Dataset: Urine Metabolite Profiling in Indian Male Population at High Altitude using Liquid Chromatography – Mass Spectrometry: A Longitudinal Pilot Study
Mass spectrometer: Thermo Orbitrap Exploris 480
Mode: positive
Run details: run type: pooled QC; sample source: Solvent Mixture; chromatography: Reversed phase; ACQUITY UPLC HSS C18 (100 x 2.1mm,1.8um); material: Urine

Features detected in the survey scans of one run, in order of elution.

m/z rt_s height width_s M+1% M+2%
313.1280 244 7.2e6 5 - -
425.1899 244 4.7e6 4 - -
332.1709 244 4.6e6 5 - -
181.0854 244 3.6e6 6 - -
334.1129 244 2.6e6 5 - -
1106.4801 244 2.2e6 4 118 -
1141.9987 245 4.5e6 4 75 -
243.1343 245 3.4e6 5 - -
432.1707 245 3.1e6 5 - -
533.2396 246 1.9e7 4 23 -
255.1343 246 1.7e7 5 13 -
605.2196 246 1.6e7 5 27 -
551.2091 246 6.1e6 5 23 -
201.1237 246 4.6e6 7 9 -
267.1234 246 2.6e6 4 - -
165.0548 246 8.0e6 5 - -
183.0654 246 7.5e6 5 - -
327.0691 246 7.4e6 6 13 -
359.0979 246 6.1e6 5 - -
381.0799 246 5.0e6 6 - -
482.1699 246 4.6e6 4 - -
238.1077 246 4.3e6 5 - -
412.1655 246 4.2e6 5 25 -
101.0598 246 3.2e6 5 - -
301.0857 246 2.1e6 4 - -
160.0970 247 7.1e6 6 6 -
174.0222 247 7.0e6 5 - -
173.0811 247 6.2e6 4 - -
155.0705 247 5.3e6 5 - -
200.0379 247 4.3e6 5 - -
137.0599 247 3.4e6 5 - -
693.9832 247 2.7e6 5 83 -
334.1866 248 1.3e7 4 - -
115.0755 248 7.4e6 6 - -
253.1299 248 3.7e6 4 - -
329.0807 248 3.7e6 5 - -
397.1977 248 3.4e6 7 17 -
162.0222 248 3.3e6 6 - -
171.0654 248 3.1e6 5 - -
224.1285 249 1.1e7 5 15 -
225.1350 249 6.0e6 5 - -
273.1449 249 3.4e6 6 - -
263.1030 249 2.6e6 4 - -
268.1660 249 2.1e6 4 - -
362.1565 250 9.8e6 6 19 -
151.1232 250 5.4e6 5 - -
292.0854 250 4.2e6 4 - -
618.7845 250 3.0e6 6 70 -
324.1195 250 2.4e6 7 - -
348.1771 250 2.0e6 4 - -
209.0924 251 2.0e7 4 11 -
158.0814 251 1.4e7 6 8 -
190.1077 251 6.2e6 5 - -
186.1259 251 6.1e6 3 - -
197.0560 251 6.0e6 5 - -
320.2072 251 5.0e6 5 - -
391.2323 251 4.6e6 5 - -
346.2230 251 4.1e6 5 - -
683.6518 251 3.8e6 5 105 -
334.1615 251 3.6e6 6 - -
230.1867 251 3.6e6 9 14 -
197.0812 251 3.5e6 5 11 -
172.0971 251 3.5e6 10 - -
459.1730 251 3.2e6 4 - -
256.0755 251 3.2e6 4 - -
179.0706 251 2.7e6 8 - -
322.0709 251 2.7e6 5 - -
374.1089 251 2.2e6 5 - -
344.1459 251 2.1e6 4 - -
298.1885 251 2.0e6 5 - -
143.1181 252 1.1e7 6 9 -
167.1182 252 6.4e6 6 - -
267.0980 252 4.2e6 4 - -
436.2299 252 4.0e6 5 - -
139.1231 252 3.2e6 3 - -
346.1138 252 3.0e6 5 - -
412.1822 252 2.8e6 5 - -
286.1290 252 2.8e6 4 - -
187.1444 252 2.7e6 5 - -
241.1187 252 2.5e6 5 - -
400.1610 252 2.4e6 4 - -
337.0593 252 2.0e6 4 - -
375.1406 252 1.9e6 5 - -
332.1346 253 9.6e6 5 - -
390.1403 253 5.5e6 5 17 -
394.1141 253 4.2e6 5 - -
433.1463 253 3.6e6 5 - -
190.0899 253 3.5e6 6 - -
314.0923 253 3.1e6 4 - -
266.0334 253 2.9e6 6 - -
218.0816 253 2.7e6 5 - -
422.1665 253 2.3e6 4 - -
495.1729 253 2.1e6 4 - -
203.0917 253 2.0e6 4 - -
231.1343 254 9.6e6 5 - -
489.1183 254 6.3e6 4 - -
368.1460 254 6.1e6 5 23 -
234.0799 254 3.2e6 5 - -
392.1196 254 2.3e6 5 - -
143.0705 255 1.9e7 5 9 -
297.1814 255 1.4e7 8 13 -
262.0748 255 1.2e7 5 9 -
418.1353 255 5.5e6 5 28 -
313.1036 255 5.0e6 4 - -
492.1848 255 4.8e6 4 - -
368.0984 255 4.2e6 5 - -
165.0913 255 3.9e6 6 10 -
307.1658 255 3.4e6 5 - -
193.0975 255 3.1e6 5 - -
183.1019 256 7.9e6 6 - -
724.3339 256 7.4e6 4 100 -
273.1450 256 5.1e6 4 - -
195.1131 256 5.1e6 6 - -
385.1251 256 4.7e6 5 - -
743.3413 256 4.2e6 4 112 -
418.1730 256 4.0e6 4 30 -
301.0494 256 3.8e6 5 - -
312.0576 256 2.3e6 4 - -
370.1141 256 2.2e6 5 - -
355.1871 256 2.2e6 5 - -
1085.9977 256 2.2e6 3 69 -
690.3139 256 2.2e6 4 48 -
228.1346 256 2.1e6 5 - -
245.1500 257 1.2e7 5 - -
277.1188 257 1.2e7 6 16 -
409.2090 257 6.3e6 5 - -
170.0814 257 5.5e6 4 - -
299.1243 257 4.2e6 5 15 -
301.0858 257 3.8e6 4 - -
285.1450 257 3.8e6 5 - -
276.1810 257 3.2e6 4 - -
340.2237 257 2.5e6 5 - -
427.2448 257 2.2e6 9 - -
148.1123 258 1.4e7 5 12 -
318.1917 258 1.2e7 4 13 -
253.1188 258 1.1e7 5 14 -
661.8030 258 1.1e7 5 65 -
316.1760 258 8.7e6 5 - -
195.0655 258 7.7e6 4 - -
508.2299 258 5.9e6 3 - -
215.0918 258 5.6e6 4 - -
441.2241 258 4.3e6 5 21 -
196.0971 258 4.2e6 4 - -
165.1389 258 3.4e6 5 - -
126.0552 258 3.0e6 5 - -
192.1022 258 3.0e6 4 - -
220.1547 258 2.8e6 5 - -
396.1872 258 2.8e6 5 - -
209.1288 258 2.8e6 5 - -
277.1551 258 2.3e6 4 - -
271.1294 258 2.1e6 5 - -
233.1024 258 2.1e6 4 - -
161.0633 258 2.0e6 6 - -
259.2020 259 1.2e7 4 14 -
219.1132 259 9.1e6 4 - -
312.1018 259 7.1e6 4 - -
356.1347 259 5.4e6 5 15 -
328.1872 259 4.2e6 4 - -
459.1077 259 4.1e6 4 - -
176.1073 259 4.0e6 4 - -
153.0549 259 3.0e6 7 - -
183.1131 259 2.1e6 10 - -
158.0966 259 2.0e6 5 - -
162.0552 259 2.0e6 7 - -
486.2567 260 8.8e6 4 21 -
287.1606 260 8.1e6 4 - -
114.0915 260 6.8e6 5 - -
311.1243 260 2.2e6 4 - -
337.0593 260 1.9e6 4 - -
626.2844 261 1.5e7 8 62 -
633.8025 261 5.2e6 5 50 -
442.2081 261 3.1e6 7 24 -
348.1481 261 2.5e6 6 - -
465.1625 261 2.2e6 5 - -
635.2898 261 1.9e6 5 56 -
304.1759 262 1.7e7 4 16 -
100.0758 262 1.2e7 5 - -
332.1709 262 1.2e7 4 16 -
174.1127 262 1.1e7 5 - -
160.0971 262 9.9e6 5 9 -
346.1139 262 8.8e6 4 18 -
127.0391 262 5.9e6 6 - -
171.0654 262 4.4e6 5 - -
213.1237 262 3.1e6 6 - -
223.1002 262 2.8e6 5 - -
393.1697 262 2.3e6 4 - -
214.0536 262 2.0e6 5 - -
214.1077 262 1.9e6 8 - -
412.1575 263 3.3e6 4 - -
736.0059 263 2.1e6 5 95 -
344.2073 264 9.1e6 5 - -
132.0445 264 8.1e6 3 - -
169.0498 264 6.5e6 5 - -
726.8343 264 5.8e6 5 63 -
238.1190 264 4.7e6 5 - -
362.1088 264 3.6e6 5 - -
168.1134 264 3.5e6 4 - -
151.0868 264 3.1e6 4 - -
280.1218 264 2.9e6 6 - -
367.1506 264 2.7e6 9 21 -
